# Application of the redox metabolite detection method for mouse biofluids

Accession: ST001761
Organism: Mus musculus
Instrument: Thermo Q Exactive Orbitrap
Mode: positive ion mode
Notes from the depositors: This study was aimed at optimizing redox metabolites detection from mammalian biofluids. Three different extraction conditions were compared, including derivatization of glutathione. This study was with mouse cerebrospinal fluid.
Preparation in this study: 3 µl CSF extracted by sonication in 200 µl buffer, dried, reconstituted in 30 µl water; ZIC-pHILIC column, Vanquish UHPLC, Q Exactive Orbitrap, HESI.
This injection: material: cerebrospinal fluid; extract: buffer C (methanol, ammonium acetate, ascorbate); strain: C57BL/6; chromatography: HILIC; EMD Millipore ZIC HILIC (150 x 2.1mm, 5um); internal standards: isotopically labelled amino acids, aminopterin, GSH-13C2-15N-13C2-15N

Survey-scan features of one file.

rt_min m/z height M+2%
5.92 107.070 2.8e4 -
5.92 333.300 2.5e4 -
5.92 244.932 2.5e4 -
5.92 258.080 2.5e4 -
5.92 154.086 2.4e4 -
5.94 205.126 6.3e4 -
5.94 463.118 3.1e4 -
5.94 172.141 2.4e4 -
5.94 140.118 2.3e4 -
5.94 236.059 2.2e4 -
5.97 340.971 2.8e4 -
5.97 184.108 2.5e4 -
5.97 260.076 1.9e4 -
5.99 127.073 9.5e4 -
5.99 179.043 8.1e4 -
5.99 74.098 6.2e4 -
5.99 559.150 3.4e4 -
5.99 141.051 2.6e4 -
5.99 686.199 2.2e4 -
5.99 313.051 2.2e4 -
6.02 332.096 3.3e4 -
6.02 84.044 2.5e4 -
6.04 109.076 1.1e5 -
6.04 217.082 4.1e4 -
6.04 196.980 3.4e4 -
6.04 177.055 2.6e4 -
6.04 418.949 2.4e4 -
6.04 224.185 2.2e4 -
6.04 142.086 2.2e4 -
6.07 253.080 1.1e5 -
6.07 173.201 3.4e4 -
6.07 175.071 3.0e4 -
6.07 464.144 2.6e4 -
6.07 181.122 2.5e4 -
6.07 417.376 2.0e4 -
6.09 119.090 6.2e4 -
6.09 301.052 6.1e4 -
6.09 166.071 2.8e4 -
6.09 180.159 2.0e4 -
6.12 193.054 2.9e4 -
